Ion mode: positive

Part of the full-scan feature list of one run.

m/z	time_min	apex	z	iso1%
451.602	1.97	6.4e3	-	-
574.128	1.97	3.0e4	1	18
488.238	1.97	7.7e3	-	-
255.091	1.98	1.8e4	-	-
306.542	1.98	1.4e4	2	25
305.085	1.98	9.3e3	-	-
315.547	1.98	6.8e3	-	-
408.220	1.98	1.3e4	2	46
497.270	1.98	6.8e3	-	-
590.120	1.98	6.2e3	-	-
265.080	1.99	1.7e4	-	-
509.220	1.99	9.3e3	2	51
487.239	1.99	6.5e3	2	44
258.485	1.99	1.6e4	3	31
387.220	1.99	1.2e4	2	45
321.701	1.99	5.9e3	2	48
255.945	2.00	9.7e3	-	-
118.122	2.00	6.9e3	-	-
359.543	2.00	5.5e3	-	-
288.197	2.00	5.2e3	-	-
364.873	2.01	1.8e4	3	60
316.052	2.02	3.3e4	1	3
389.201	2.02	2.8e4	-	-
188.918	2.02	1.3e4	-	-
318.876	2.02	1.2e4	-	-
100.111	2.02	1.1e4	-	-
77.037	2.02	9.1e3	-	-
272.933	2.02	6.4e3	-	-
302.123	2.03	1.5e4	-	-
262.130	2.03	1.4e4	-	-
342.061	2.03	9.7e3	-	-
315.678	2.04	2.2e4	-	-
285.152	2.04	1.0e4	-	-
352.197	2.04	7.9e3	-	-
438.213	2.04	7.5e3	-	-
430.230	2.04	6.6e3	-	-
427.438	2.04	6.4e3	-	-
407.690	2.04	3.1e4	2	33
446.196	2.04	1.6e4	2	55
297.804	2.04	1.3e4	-	-
426.660	2.04	9.8e3	-	-
387.186	2.04	6.4e3	-	-
187.597	2.05	1.7e4	2	20
170.060	2.05	2.3e4	1	13
214.585	2.05	1.4e4	-	-
215.093	2.05	8.8e3	-	-
204.135	2.05	8.6e3	-	-
159.091	2.05	7.5e3	-	-
132.081	2.05	6.3e3	-	-
195.612	2.06	9.0e3	-	-
273.058	2.06	5.6e3	-	-
446.904	2.06	5.7e3	3	79
358.695	2.07	3.7e4	2	40
255.945	2.07	1.1e4	-	-
502.252	2.07	9.5e3	1	26
377.668	2.07	7.4e3	2	37
295.128	2.07	4.1e4	1	15
185.023	2.07	7.3e3	-	-
319.135	2.08	6.5e3	-	-
280.126	2.08	5.6e3	-	-
318.166	2.08	6.1e3	-	-
427.142	2.09	1.9e4	1	23
506.257	2.09	9.2e3	2	55
302.195	2.10	9.1e3	-	-
172.073	2.10	2.5e4	1	9
396.994	2.10	6.2e3	2	47
397.247	2.10	5.8e3	-	-
481.248	2.11	3.7e4	2	40
500.223	2.11	6.0e3	2	48
383.026	2.11	5.5e3	-	-
195.122	2.11	6.8e3	-	-
333.814	2.11	6.7e3	-	-
220.117	2.12	9.3e3	-	-
382.161	2.13	1.3e4	-	-
331.196	2.13	5.2e3	1	23
258.097	2.14	2.0e4	-	-
237.121	2.14	6.2e3	-	-
231.132	2.15	2.0e4	-	-
521.271	2.15	3.4e4	2	54
247.128	2.15	2.0e4	-	-
344.685	2.15	1.9e4	2	32
461.250	2.15	1.8e4	1	18
307.503	2.15	1.8e4	3	58
390.211	2.15	1.2e4	-	-
424.192	2.15	1.0e4	2	45
460.750	2.15	8.4e3	-	-
540.251	2.15	7.4e3	-	-
407.715	2.15	7.0e3	-	-
450.264	2.15	7.0e3	2	46
406.701	2.15	6.5e3	-	-
283.785	2.15	6.1e3	-	-
250.103	2.15	6.0e3	-	-
488.286	2.15	5.5e3	-	-
533.255	2.16	1.8e4	-	-
307.508	2.16	1.7e4	-	-
360.500	2.16	1.6e4	3	57
120.080	2.16	1.5e4	1	11
286.106	2.16	1.2e4	-	-
315.531	2.16	1.0e4	3	40
201.124	2.16	8.2e3	-	-
404.217	2.16	6.8e3	3	72
223.109	2.16	1.1e4	-	-
267.169	2.17	1.3e4	-	-
257.975	2.17	6.0e3	1	26
333.210	2.18	9.5e3	-	-
366.209	2.18	8.5e3	3	38
236.070	2.18	6.8e3	-	-
430.700	2.18	1.5e4	2	45
255.945	2.18	1.2e4	-	-
272.936	2.18	6.6e3	-	-
280.139	2.19	1.0e4	-	-
272.933	2.19	6.8e3	-	-
218.151	2.19	6.7e3	-	-
408.882	2.19	1.3e4	3	67
139.017	2.19	9.5e3	-	-
306.145	2.20	1.1e4	-	-
207.110	2.20	8.9e3	-	-
288.191	2.21	8.9e3	-	-
516.761	2.21	8.1e3	-	-
543.270	2.21	1.1e4	1	29
402.189	2.22	1.6e4	2	49
203.066	2.22	8.5e3	-	-
254.135	2.22	6.0e3	-	-
262.130	2.22	2.8e4	-	-
446.261	2.22	2.8e4	1	21
593.328	2.22	2.5e4	1	32
316.143	2.22	1.9e4	2	26
284.113	2.22	1.3e4	-	-
321.625	2.22	8.8e3	-	-
197.067	2.22	6.8e3	-	-
132.102	2.22	5.9e3	-	-
324.052	2.22	5.2e3	-	-
417.245	2.23	2.0e4	-	-
373.198	2.23	1.3e4	2	40
359.263	2.23	1.2e4	-	-
604.290	2.23	8.8e3	-	-
395.175	2.23	6.9e3	2	46
630.342	2.23	3.4e4	1	27
256.462	2.23	3.2e4	-	-
472.757	2.23	2.7e4	2	39
356.208	2.23	1.9e4	1	15
376.195	2.23	9.1e3	2	51
185.165	2.23	8.2e3	-	-
356.704	2.23	8.1e3	-	-
388.154	2.23	7.1e3	-	-
403.158	2.23	6.9e3	-	-
365.909	2.23	6.5e3	-	-
380.226	2.23	6.2e3	-	-
430.227	2.24	1.0e4	-	-
256.794	2.24	9.3e3	-	-
334.647	2.24	6.2e3	-	-
392.172	2.24	5.7e3	-	-
426.209	2.24	5.6e3	-	-
419.213	2.24	5.6e3	-	-
606.317	2.24	3.8e4	2	64
546.789	2.24	2.4e4	1	14
404.549	2.24	2.0e4	3	61
417.198	2.24	1.9e4	3	50
530.736	2.24	1.0e4	2	54
398.547	2.24	8.2e3	3	59
625.286	2.24	6.4e3	-	-
424.696	2.25	1.2e4	2	48
420.257	2.25	8.3e3	-	-
272.933	2.26	6.7e3	-	-
586.336	2.26	2.1e4	2	62
266.648	2.26	1.6e4	-	-
480.261	2.26	1.1e4	2	48
532.285	2.26	9.4e3	1	29
390.210	2.26	9.3e3	-	-
536.802	2.26	7.5e3	2	49
605.309	2.26	5.3e3	2	50
461.247	2.26	5.2e3	-	-
229.155	2.27	1.4e4	-	-
332.217	2.27	1.1e4	-	-
403.879	2.27	9.3e3	3	82
270.191	2.27	7.2e3	-	-
285.618	2.27	7.0e3	-	-
368.713	2.27	5.9e3	-	-
364.718	2.27	5.6e3	-	-
368.217	2.27	1.0e4	-	-
330.824	2.27	9.7e3	3	49
451.265	2.27	5.8e3	-	-
318.176	2.28	3.7e4	3	44
373.722	2.28	1.4e4	2	41
495.732	2.28	7.5e3	2	52
487.323	2.28	7.2e3	-	-
502.248	2.28	5.2e3	-	-
181.073	2.28	1.0e4	-	-
462.223	2.28	7.4e3	-	-
313.085	2.28	5.8e3	-	-
159.077	2.28	5.5e3	-	-
415.736	2.29	2.9e4	2	40
291.103	2.29	2.4e4	-	-
359.657	2.29	1.2e4	2	39
290.171	2.29	9.7e3	-	-
370.863	2.29	5.7e3	3	81
340.683	2.29	3.9e4	2	35
446.262	2.29	2.6e4	1	21
366.189	2.29	1.2e4	3	47
255.942	2.29	1.2e4	-	-
680.358	2.29	8.2e3	-	-
392.709	2.30	9.8e3	-	-
392.955	2.30	7.3e3	-	-
236.999	2.30	5.2e3	-	-
298.096	2.30	3.5e4	1	15
136.062	2.30	1.1e4	-	-
239.149	2.30	1.0e4	-	-
354.210	2.30	8.2e3	-	-
70.013	2.30	6.0e3	-	-
561.820	2.30	5.7e3	-	-
492.264	2.30	5.6e3	-	-
562.067	2.30	5.2e3	-	-
142.977	2.31	2.6e4	-	-
439.226	2.31	1.1e4	2	51
544.056	2.31	6.2e3	-	-
230.141	2.31	5.5e3	-	-
543.806	2.31	5.2e3	2	72
375.186	2.31	2.4e4	1	15
641.830	2.31	7.5e3	2	64
345.147	2.31	6.5e3	-	-
390.491	2.31	5.5e3	3	60
537.791	2.32	3.5e4	1	20
566.256	2.32	2.3e4	2	50
569.319	2.32	1.7e4	-	-
569.071	2.32	1.3e4	2	84
346.858	2.32	8.7e3	3	68
356.192	2.32	8.2e3	2	41
524.957	2.32	6.6e3	3	69
449.687	2.32	6.6e3	-	-
758.419	2.32	6.0e3	3	103
490.245	2.32	5.7e3	-	-
585.226	2.32	5.3e3	-	-
629.356	2.32	3.9e4	-	-
538.286	2.32	2.1e4	2	32
371.511	2.32	6.9e3	-	-
393.974	2.32	6.6e3	-	-
200.604	2.32	6.1e3	-	-
551.560	2.32	5.2e3	-	-
348.176	2.33	3.5e4	1	15
673.320	2.33	1.3e4	-	-
447.992	2.33	1.2e4	2	42
651.341	2.33	1.2e4	-	-
448.244	2.33	1.2e4	-	-
346.222	2.33	1.1e4	-	-
596.984	2.33	7.6e3	3	106
423.254	2.33	5.3e3	2	51
525.612	2.33	5.2e3	-	-
243.184	2.33	2.5e4	2	27
243.044	2.33	9.0e3	-	-
159.092	2.34	3.3e4	-	-
188.318	2.34	3.2e4	-	-
117.058	2.34	3.2e4	-	-
132.081	2.34	3.1e4	1	10
115.054	2.34	2.6e4	-	-
289.049	2.34	2.1e4	1	19
178.134	2.34	1.8e4	1	12
142.065	2.34	1.8e4	-	-
130.065	2.34	1.6e4	-	-
306.039	2.34	9.1e3	-	-
160.075	2.34	8.1e3	-	-
284.068	2.34	6.9e3	-	-
373.003	2.34	6.5e3	-	-
438.918	2.34	6.1e3	-	-
622.324	2.34	1.8e4	-	-
622.078	2.34	1.4e4	2	84
498.063	2.34	9.4e3	-	-
498.265	2.34	7.6e3	-	-
497.869	2.34	6.9e3	-	-
622.824	2.34	5.9e3	-	-
329.195	2.34	5.2e3	3	59
590.315	2.35	1.1e4	-	-
590.059	2.35	6.1e3	2	93
390.106	2.35	5.9e3	-	-
366.188	2.35	5.6e3	-	-
416.238	2.36	3.0e4	-	-
566.685	2.36	8.7e3	-	-
567.288	2.36	6.6e3	-	-
708.359	2.37	1.8e4	2	46
566.890	2.37	1.4e4	-	-
708.108	2.37	1.2e4	2	120
529.276	2.37	6.7e3	-	-
574.483	2.37	6.2e3	-	-
574.682	2.37	5.4e3	-	-
567.088	2.37	9.7e3	-	-
646.304	2.38	1.3e4	1	27
302.095	2.38	1.2e4	-	-
593.327	2.38	6.0e3	1	31
342.628	2.38	1.3e4	2	32
577.262	2.38	8.4e3	-	-
304.185	2.39	8.5e3	-	-
114.091	2.39	6.7e3	-	-
334.120	2.39	5.9e3	-	-
372.219	2.39	5.9e3	2	37
401.222	2.39	1.2e4	-	-
534.287	2.40	2.0e4	3	92
400.975	2.40	1.3e4	2	41
272.933	2.40	6.9e3	-	-
245.093	2.40	1.4e4	-	-
449.690	2.40	1.1e4	-	-
573.306	2.40	9.8e3	2	65
262.120	2.40	7.1e3	-	-
692.044	2.40	5.6e3	3	90
437.260	2.41	2.9e4	2	47
255.945	2.41	1.2e4	-	-
488.727	2.41	6.6e3	-	-
346.219	2.41	5.5e3	-	-
450.219	2.42	2.9e4	3	55
257.975	2.42	5.4e3	-	-
655.850	2.42	3.7e4	2	66
596.321	2.42	2.7e4	2	64
332.172	2.42	2.2e4	-	-
663.333	2.42	2.2e4	2	70
455.211	2.42	2.0e4	3	75
341.659	2.42	1.8e4	-	-
341.909	2.42	1.3e4	-	-
332.424	2.42	1.2e4	-	-
443.561	2.42	1.2e4	-	-
431.566	2.42	1.0e4	3	64
674.827	2.42	9.6e3	2	62
337.917	2.42	9.0e3	-	-
442.773	2.42	7.4e3	3	60
329.697	2.42	7.2e3	-	-
462.867	2.42	6.1e3	3	77
321.626	2.42	6.0e3	2	36
261.143	2.42	5.6e3	-	-
236.999	2.42	5.4e3	-	-
362.192	2.43	1.0e4	-	-
441.198	2.43	9.4e3	2	61
457.224	2.43	9.0e3	2	34
389.544	2.43	7.3e3	-	-
332.679	2.43	5.6e3	-	-
491.590	2.43	5.6e3	-	-
366.838	2.43	2.8e4	3	55
572.290	2.43	1.8e4	3	87
379.486	2.43	1.4e4	3	59
429.471	2.43	1.4e4	2	45
476.717	2.43	1.3e4	2	56
485.214	2.43	1.3e4	-	-
485.721	2.43	6.3e3	-	-
505.614	2.43	6.0e3	3	53
439.205	2.43	5.5e3	-	-
549.750	2.44	3.2e4	1	20
283.175	2.44	2.2e4	-	-
550.258	2.44	1.9e4	-	-
429.719	2.44	1.1e4	-	-
160.074	2.44	7.0e3	-	-
306.158	2.44	7.0e3	-	-
421.165	2.44	6.4e3	-	-
350.722	2.44	6.1e3	-	-
421.171	2.44	5.6e3	-	-
362.637	2.45	3.9e4	2	33
155.155	2.45	2.5e4	-	-
703.360	2.45	2.1e4	-	-
371.160	2.45	1.5e4	-	-
381.610	2.45	1.2e4	2	36
513.266	2.45	1.1e4	-	-
496.275	2.45	1.1e4	3	77
354.649	2.45	5.9e3	-	-
341.630	2.45	5.7e3	-	-
359.228	2.45	3.4e4	1	17
372.463	2.45	1.3e4	2	37
372.716	2.45	1.0e4	2	27
526.934	2.45	5.7e3	-	-
433.263	2.45	5.6e3	-	-
548.950	2.46	7.1e3	3	98
335.896	2.46	7.1e3	-	-
434.872	2.47	3.2e4	3	62
651.805	2.47	2.2e4	2	71
447.525	2.47	1.8e4	-	-
486.289	2.47	1.2e4	1	26
346.232	2.47	9.5e3	-	-
319.134	2.47	6.3e3	-	-
336.145	2.47	6.2e3	-	-
448.192	2.47	6.0e3	-	-
515.316	2.47	5.8e3	-	-
413.005	2.47	5.6e3	-	-
687.320	2.48	3.7e4	2	59
506.519	2.48	3.6e4	-	-
506.268	2.48	3.4e4	2	67
471.205	2.48	2.4e4	3	77
405.420	2.48	1.3e4	-	-
405.215	2.48	1.2e4	-	-
674.686	2.48	1.2e4	3	104
507.019	2.48	1.1e4	-	-
406.690	2.48	9.8e3	-	-
405.620	2.48	9.7e3	-	-
516.010	2.48	8.3e3	-	-
515.760	2.48	6.9e3	-	-
301.120	2.48	6.9e3	-	-
239.966	2.48	6.9e3	-	-
412.805	2.48	6.4e3	-	-
295.167	2.48	6.3e3	-	-
461.249	2.48	2.2e4	3	70
461.581	2.48	1.5e4	3	44
353.656	2.48	1.2e4	-	-
454.725	2.48	1.1e4	-	-
353.907	2.48	8.3e3	-	-
430.885	2.48	7.7e3	3	83
617.330	2.48	7.2e3	-	-
706.295	2.48	6.9e3	2	63
